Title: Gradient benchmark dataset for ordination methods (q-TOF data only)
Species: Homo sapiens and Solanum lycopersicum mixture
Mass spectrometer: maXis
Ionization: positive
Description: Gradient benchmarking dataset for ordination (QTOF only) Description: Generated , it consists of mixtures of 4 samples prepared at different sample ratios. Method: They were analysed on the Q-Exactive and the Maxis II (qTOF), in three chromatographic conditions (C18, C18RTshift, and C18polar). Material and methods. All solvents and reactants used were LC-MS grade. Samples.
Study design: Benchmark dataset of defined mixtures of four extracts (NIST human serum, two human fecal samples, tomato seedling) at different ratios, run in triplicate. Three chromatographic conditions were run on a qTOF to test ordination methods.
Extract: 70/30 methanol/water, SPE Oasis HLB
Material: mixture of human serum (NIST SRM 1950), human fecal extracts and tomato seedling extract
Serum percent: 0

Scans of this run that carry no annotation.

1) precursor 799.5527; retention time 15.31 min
797.5405	9
632.4983	5
524.3285	4
522.3109	31
521.3050	100
520.2924	26
519.2899	100
519.2169	6
499.3250	5
497.3091	8
349.2317	5
338.2754	6
337.2698	4
336.2618	5
263.2339	6
243.0860	6
184.0700	8
127.0370	5

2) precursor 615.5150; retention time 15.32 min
598.5118	39
597.4902	57
338.2779	45
337.2733	99
335.2578	89
261.2214	80
199.1471	38
189.1629	56
187.1474	39
185.1348	34
161.1304	35
149.1312	55
147.1145	59
135.1165	100
121.0994	78
119.0841	36
109.0997	43
107.0840	48

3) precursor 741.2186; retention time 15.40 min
416.0322	10
415.0313	19
361.0239	15
359.0264	47
356.0684	8
355.0700	12
344.9761	20
341.0146	8
301.0603	13
300.0598	29
299.0601	100
285.0081	16
281.0501	14
240.0935	9
239.0939	36
225.0421	21
167.0537	34
149.0424	13

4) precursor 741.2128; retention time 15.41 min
429.0862	10
415.0352	20
361.0286	9
360.0281	16
359.0265	51
355.0693	16
344.9757	16
341.0164	8
301.0580	11
300.0606	29
299.0610	100
285.0076	10
281.0482	15
240.0954	7
239.0939	39
225.0419	26
167.0548	40
149.0436	14

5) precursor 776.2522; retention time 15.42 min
429.0866	20
373.0804	10
372.0993	10
371.0999	29
360.0268	15
359.0276	46
357.0643	20
356.0682	33
355.0692	100
300.0613	18
299.0616	59
297.0803	13
286.0096	8
285.0088	29
225.0440	16
224.0642	8
223.0631	32
167.0549	15

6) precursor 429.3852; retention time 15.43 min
427.2899	8
225.0404	11
219.1425	7
205.1206	28
191.1026	35
179.1057	7
178.0970	11
177.1262	13
177.0892	18
173.0926	9
166.0903	13
165.0893	100
163.1124	12
161.0961	7
159.1135	9
149.0951	17
145.0980	7
135.1122	8

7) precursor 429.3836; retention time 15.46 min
247.1681	5
233.1543	5
219.1357	10
206.1252	4
205.1216	20
201.1270	5
191.1059	22
189.1275	4
187.1115	4
177.1257	5
177.0898	20
175.1092	9
166.0922	10
165.0897	100
163.1114	20
149.0941	14
137.0981	3
109.0990	4

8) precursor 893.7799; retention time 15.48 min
431.3849	3
430.3763	34
429.3730	100
429.3098	3
401.3374	2
289.2152	2
275.2017	5
233.1443	2
219.1399	3
205.1253	5
191.1060	3
166.0941	4
165.0901	34
164.0925	2
163.1118	7
149.0943	3

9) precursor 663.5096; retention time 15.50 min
645.4733	30
577.4669	40
576.4674	58
551.3364	35
496.2749	30
495.2758	19
439.2017	21
433.3052	15
421.2697	100
348.2470	17
128.0342	28

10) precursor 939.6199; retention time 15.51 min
684.3624	39
683.3629	87
660.3691	59
659.3603	100
522.3118	36

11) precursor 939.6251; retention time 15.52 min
777.5426	29
684.3495	27
683.3719	100
660.3611	41
659.3572	84
606.4832	17
314.2922	19

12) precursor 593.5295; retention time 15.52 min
576.5057	8
575.5005	16
338.2784	17
337.2701	50
314.2786	24
313.2738	100
310.3077	6
263.2347	10
257.2485	8
245.2236	9
239.2414	6
177.1550	6
147.1130	8
135.1165	6
125.1001	5
123.1171	8
119.0850	5
109.1000	13

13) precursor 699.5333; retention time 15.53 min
697.5283	7
697.4977	5
575.5026	12
574.4891	5
573.4907	10
418.2662	20
417.2595	100
401.2668	10
317.2466	6
316.2332	5
315.2293	14
299.2403	7
239.2275	4
163.1475	5
147.1150	7
137.1306	4
125.0182	12
91.0572	5

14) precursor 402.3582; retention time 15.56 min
373.9623	5
192.1125	4
191.1048	6
178.1000	6
177.0903	96
164.0899	5
163.0748	6
150.0666	15
139.0727	9
138.0672	35
137.0583	100
136.0475	10
133.9738	8
121.0652	4

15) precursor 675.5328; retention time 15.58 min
673.5126	12
462.3979	5
376.2516	21
375.2530	100
335.1535	5
315.2002	6
303.2291	7
218.1999	5
196.0617	6
134.0960	5
125.0206	7

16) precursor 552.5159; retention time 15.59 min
550.6365	4
516.4795	4
281.2659	5
280.2624	11
264.2629	3
263.2534	21
263.2173	2
262.2538	100
250.2527	20
245.2282	3
234.2289	2
233.2236	5
217.1971	2
136.1124	2
123.1175	3
119.0739	2
94.0670	2

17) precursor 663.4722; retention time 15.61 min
645.4850	3
608.3892	12
607.3876	20
577.4604	2
576.4608	6
553.3348	5
552.3311	18
551.3284	59
497.2729	6
496.2683	29
495.2654	100
440.2020	12
439.2030	44
421.2663	6
384.1421	4
383.1414	10
363.1703	2
334.2363	4

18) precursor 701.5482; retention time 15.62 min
699.5069	7
643.5167	4
642.5032	8
641.5073	22
576.4948	4
575.5016	5
574.4959	5
573.5075	6
573.4816	4
522.5280	5
418.2692	6
417.2571	6
403.2746	4
402.2693	31
401.2646	100
341.2437	4
323.2588	6
239.2377	3

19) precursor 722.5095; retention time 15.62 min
685.4359	39
664.4597	15
663.4528	46
609.3998	9
608.3962	26
607.3922	74
553.3400	3
553.2855	3
552.3329	32
551.3265	84
496.2697	33
496.2087	3
495.2650	100
440.2056	8
439.2085	12
383.1422	4
175.1356	3
148.9954	6

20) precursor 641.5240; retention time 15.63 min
399.2847	17
381.2728	23
330.2639	3
312.2521	17
295.2478	8
294.2433	42
280.2656	4
267.2565	8
266.2470	43
238.2232	6
237.2202	100
219.2113	11
163.0714	4
149.1333	4
145.0596	41
135.1154	3
116.0331	4
106.0490	18

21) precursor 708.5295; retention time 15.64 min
664.4560	36
663.4499	46
651.4891	7
609.4041	6
608.3953	48
607.3936	90
597.4805	10
596.4791	10
595.4598	7
553.3352	11
552.3279	42
551.3281	93
497.2726	7
496.2640	35
495.2658	100
440.2099	6
439.2000	20
134.9812	19

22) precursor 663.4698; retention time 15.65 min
608.3921	10
607.3896	21
553.3300	4
552.3310	21
551.3276	55
497.2727	6
496.2687	33
495.2659	100
440.2063	9
439.2031	37
421.2629	3
383.1405	10

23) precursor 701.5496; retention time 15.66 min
699.5230	3
403.2761	3
402.2685	21
401.2667	100
401.2078	3
323.2566	7
125.0196	3

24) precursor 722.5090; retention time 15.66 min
685.4345	33
665.4628	3
664.4563	19
663.4525	35
609.3978	5
608.3911	28
607.3890	71
553.3362	4
552.3317	31
551.3282	94
497.2696	3
496.2688	34
495.2646	100
440.2052	4
439.2025	18

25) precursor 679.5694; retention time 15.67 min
607.3890	11
551.3272	10
495.2662	15
320.2678	7
319.2617	23
302.2542	22
301.2512	100
283.2394	9
245.2286	6
223.1704	9
219.2110	14
205.1588	12
145.1006	7
135.1181	9
133.1015	11
121.1006	8
113.0593	31
107.0482	6

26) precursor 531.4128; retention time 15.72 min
431.3801	11
430.3801	23
266.1088	5
265.1073	54
265.0652	3
262.2557	6
256.2676	4
205.1186	12
166.0953	8
165.0905	100
164.0817	13
153.0928	3
149.0950	14
147.0797	10
136.0872	5
135.0823	3
119.0831	3
97.1030	4

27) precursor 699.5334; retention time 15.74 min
639.4971	3
597.4866	6
573.4875	3
417.2553	2
403.2731	4
402.2695	21
401.2660	100
322.2446	10
321.2394	46

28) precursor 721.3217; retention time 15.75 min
719.5609	4
718.5598	6
664.4575	16
663.4506	32
609.3812	4
608.3891	25
607.3879	67
555.3901	5
554.3843	20
553.3876	62
552.3329	19
551.3294	97
496.2676	30
495.2621	100
448.3012	4
440.2061	8
439.2014	11
148.9997	12

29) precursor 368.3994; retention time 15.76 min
312.3242	100
310.1710	16
256.2639	53
151.1496	14
130.1601	50
102.0957	13

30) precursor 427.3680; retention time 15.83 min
233.1560	5
219.1459	5
205.1201	16
203.1402	7
191.1062	15
187.1173	8
179.0997	8
177.0914	16
166.0939	6
165.0904	100
164.0799	11
149.0946	17
143.0853	6
133.1050	6

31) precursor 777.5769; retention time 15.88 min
775.5298	92
521.3110	10
497.2911	8
496.2943	10
495.2935	16
402.2661	34
401.2665	100
371.2397	6
355.0685	7
343.2768	7
311.2527	7
237.2140	6
184.0742	12
146.0978	5
125.0171	6
95.0828	6

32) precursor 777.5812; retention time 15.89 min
775.5338	48
717.5396	3
523.3182	5
521.3126	7
513.9810	8
495.2906	10
429.2722	3
403.2687	3
402.2714	26
401.2642	100
337.2689	4
287.0612	3
238.2312	3
233.1789	3
203.0564	3
163.1488	3
125.0087	4
108.0877	3

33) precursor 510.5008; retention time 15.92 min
492.4759	3
283.2673	8
282.2704	6
265.2735	7
264.2679	21
256.2659	4
254.2488	13
237.2407	14
236.2385	46
227.2221	5
226.2155	10
224.2373	4
222.2084	3
209.2065	16
208.2057	100
96.0815	3
95.0861	3
82.0631	5

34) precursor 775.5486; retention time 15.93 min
773.5386	10
613.4780	8
521.2332	10
520.2990	31
519.2946	83
498.3172	29
497.3103	100
493.2733	7
401.2682	29
381.2445	7
355.0731	12
335.2538	14
313.2701	25
261.2146	7
239.2430	8
184.0732	10
163.0567	10
127.0365	8

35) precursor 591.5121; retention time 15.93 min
573.4773	7
336.2611	8
335.2597	37
314.2800	25
313.2745	100
279.2354	10
262.2247	12
261.2207	37
243.2056	7
239.2427	6
187.1482	10
149.1313	10
147.1147	17
135.1153	12
131.0827	9
121.0997	8
109.0960	8
107.0847	8

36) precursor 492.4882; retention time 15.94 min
264.2711	15
236.2376	14
233.1182	7
226.2176	14
210.2113	7
209.2110	15
209.1866	7
208.2058	100
196.2091	9
167.9999	6
83.0682	5

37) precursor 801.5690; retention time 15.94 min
621.4927	7
607.3347	7
523.3150	10
522.3111	13
521.3098	100
519.3008	9
409.2570	10
337.2702	10
243.0785	7
199.0978	8
115.0711	7
97.0250	7

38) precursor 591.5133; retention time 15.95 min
573.4929	17
336.2612	22
335.2595	74
314.2756	30
313.2734	100
262.2206	12
261.2224	53
257.2516	9
243.2101	17
233.2298	8
173.1311	15
163.1459	9
149.1302	17
135.1182	15
133.0997	11
121.1005	12
109.1005	24
95.0835	14

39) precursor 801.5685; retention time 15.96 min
799.6208	4
573.4448	4
523.3154	8
522.3203	20
521.3118	100
521.1774	4
499.3166	6
338.2729	5
337.2723	16
299.1423	11
263.2316	4
239.2038	4
207.1742	4
185.0410	5
177.1672	5
159.1206	4
127.0391	4

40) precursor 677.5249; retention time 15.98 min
675.5085	8
660.5029	8
659.4988	27
591.4799	21
590.4738	64
573.4640	7
572.4593	10
436.2880	18
435.2831	100
417.2730	25
401.2689	9
378.2912	8
348.2490	15
205.1598	7
173.1376	7
129.0364	7
128.0302	12
96.9116	7

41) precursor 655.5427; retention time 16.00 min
413.2988	24
396.2946	7
395.2894	36
326.2722	19
309.2596	14
308.2575	65
298.2715	16
281.2610	10
280.2633	78
251.2365	58
233.2268	40
163.0730	15
145.0596	100
135.1148	8
116.0324	12
106.0484	23
97.1003	9
95.0843	7

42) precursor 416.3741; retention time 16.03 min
206.1279	3
203.1861	4
198.0380	4
191.1069	23
177.0928	5
174.1063	4
164.0802	6
152.0851	3
151.0747	100
150.0661	9
125.0948	3
123.0811	6
122.0695	4
119.0861	10

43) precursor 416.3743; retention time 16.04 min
205.1206	3
192.1114	6
191.1061	27
177.0889	5
176.0943	2
164.0814	4
163.1162	2
163.0764	3
152.0810	14
151.0750	100
150.0666	23
123.0796	3
122.0729	4
119.0856	5

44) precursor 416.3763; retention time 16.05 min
205.1221	3
192.1077	3
191.1059	27
177.0914	7
164.0864	3
152.0789	11
151.0746	100
150.0664	23
123.0799	3
122.0720	4
119.0858	2
107.0507	2

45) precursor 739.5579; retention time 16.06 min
739.5487	100
737.5327	6
737.4695	3
679.5421	3
637.5220	6
637.4561	3
495.2380	3
463.3101	4
462.2856	10
461.2900	40
401.2567	3
359.2545	5
95.0827	4
85.1016	3

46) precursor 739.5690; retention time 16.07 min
737.5375	5
679.5247	5
638.5267	6
637.5058	10
637.4393	4
463.2947	6
462.2908	34
462.2411	6
461.2865	100
401.2570	7
359.2516	4
319.8072	4
307.2950	5
306.2762	6
304.2626	7
177.0876	4
149.0951	4
119.0826	11

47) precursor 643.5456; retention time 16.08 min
344.2677	26
343.2504	28
324.2533	36
323.2537	100
149.1377	34

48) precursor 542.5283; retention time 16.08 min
525.5015	37
524.5060	100
506.4942	14
311.2963	17
284.2862	8
283.2533	10
272.2596	25
271.2807	25
270.2783	86
256.2640	12
254.2448	9
253.2735	14
252.9769	10
252.2691	82
251.0008	11
240.2706	12
111.1169	9
109.1010	8

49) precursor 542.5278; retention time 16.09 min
540.5452	7
525.5089	34
524.5043	72
506.4962	12
311.2916	16
283.2616	7
282.2780	7
272.2639	26
271.2784	15
270.2796	100
256.2645	24
253.2729	16
252.2684	98
240.2683	23
219.2092	9
142.1212	9
109.0998	13
95.0852	7

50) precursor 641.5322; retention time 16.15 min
639.5016	19
365.2647	45
343.2578	18
323.2516	25
322.2385	39
321.2419	100
303.2646	13
181.0814	15
145.0992	17
137.1326	18
133.0994	19
121.1012	21
105.0704	20

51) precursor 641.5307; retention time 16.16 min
639.4928	15
365.2701	37
343.2606	14
323.2613	18
322.2313	12
321.2421	100
133.9786	12
99.0672	12

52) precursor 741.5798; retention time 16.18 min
739.5417	100
639.5427	60
629.4798	26
573.4855	40
304.2660	39
123.0376	28
95.0834	26

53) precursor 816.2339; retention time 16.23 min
418.9934	12
415.0340	29
373.0784	11
360.0242	12
359.0307	43
357.0724	25
356.0716	32
355.0705	100
344.9795	11
300.0630	35
299.0631	87
285.0105	46
281.0481	16
240.0967	20
239.0958	81
225.0438	22
167.0556	41
147.0655	12

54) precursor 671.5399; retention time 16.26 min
669.4295	20
611.4959	42
573.4864	31
377.2692	100
321.2424	59
309.2404	37
296.2669	45
295.2625	68
278.2533	32
277.2542	75
277.2253	46
183.0611	25
182.0203	20
161.1298	24
133.1034	31
113.0581	34
97.0627	19
91.0524	20

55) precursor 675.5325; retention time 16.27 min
673.5245	15
672.5261	10
671.5186	3
611.5041	2
597.4681	3
574.4878	3
573.4870	5
401.2623	7
379.2505	3
378.2694	18
377.2662	100
324.2599	3
323.2517	3
322.2435	9
321.2392	52
295.2548	4
277.2578	5
125.0120	3

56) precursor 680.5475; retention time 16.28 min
678.5341	59
677.5175	61
404.2924	17
403.2846	47
402.2685	46
401.2658	100
378.2746	32
377.2666	82
321.2388	14
303.2663	27
173.1329	14
163.1463	15
121.1026	15
119.0810	22
113.0594	15
107.0869	16
105.0684	16
95.0501	16

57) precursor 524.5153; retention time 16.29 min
506.4783	3
283.2807	5
282.2787	12
265.2710	19
264.2673	100
252.2663	6
243.2575	3
236.2400	3
235.8747	3
225.1448	2
170.1259	2

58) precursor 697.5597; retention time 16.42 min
695.5283	100
573.4884	66
417.2596	87
336.2582	55
177.1233	65
168.0357	55
151.0766	62
147.1136	87
119.0866	59
117.0657	66

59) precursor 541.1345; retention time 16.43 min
311.2933	54
301.0599	49
299.0604	24
284.2880	22
283.2739	49
282.2740	21
274.2752	15
265.2571	16
257.2719	34
256.2642	100

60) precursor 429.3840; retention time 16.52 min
247.1696	4
219.1377	9
205.1208	18
203.1090	4
201.1275	6
192.1118	4
191.1034	13
187.1123	5
177.1266	5
177.0909	22
175.1142	5
173.1326	4
166.0936	13
165.0910	100
164.0802	7
163.1119	15
149.0962	5
137.0955	6

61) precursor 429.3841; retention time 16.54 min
429.3779	6
233.1530	3
219.1371	8
206.1257	3
205.1221	20
191.1063	16
187.1116	3
177.1238	3
177.0907	14
175.1125	5
166.0942	10
165.0906	100
164.0827	15
163.1102	10
149.0971	11
137.0947	5
136.0868	3
135.0796	3

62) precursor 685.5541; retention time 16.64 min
683.5457	81
682.5395	100
576.5128	17
575.5046	39
573.4911	24
572.4685	15
403.2707	56
323.2585	46
313.2765	18
270.2746	17
262.2307	16
169.0231	19
163.1478	19
147.1170	19
135.1182	15
123.1154	24
121.1031	21
109.0944	17

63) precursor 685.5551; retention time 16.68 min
683.5176	100
682.5173	42
626.5374	11
625.5283	43
575.5013	22
573.4756	17
403.2799	44
402.2701	21
401.2688	17
386.2823	24
385.2769	64
324.2558	29
323.2551	71
321.2392	71
163.1481	16
135.1163	12
131.0860	12
123.1133	11

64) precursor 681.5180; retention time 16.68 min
679.5099	6
678.5400	9
623.4932	9
622.4922	13
621.4836	18
551.3400	5
403.2642	9
402.2680	23
401.2656	100
386.2681	6
385.2779	9
323.2549	14
322.2439	8
321.2408	30
303.2654	13
212.0344	6
197.1403	6
191.1421	6

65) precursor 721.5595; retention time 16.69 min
660.4842	10
656.4683	14
655.4972	35
608.4170	9
593.4575	11
446.2881	29
445.2945	100
445.2221	11
425.1766	10
373.2415	24
359.2566	14
221.0847	12
148.9950	18
117.0951	11

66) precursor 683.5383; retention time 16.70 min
681.5062	73
681.4177	6
625.5082	4
623.4977	9
621.4907	6
573.4929	5
403.2760	13
402.2695	39
401.2675	100
385.2756	7
335.2564	5
323.2491	10
322.2491	11
321.2381	26
303.2706	6
175.1451	5
169.0244	5
125.0210	7

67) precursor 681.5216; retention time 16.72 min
621.4803	3
403.2719	4
402.2711	25
401.2661	100
321.2419	3
125.0181	3
113.0575	2

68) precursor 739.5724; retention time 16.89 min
737.5234	46
681.4913	36
377.2679	100
179.0738	34
165.0873	35
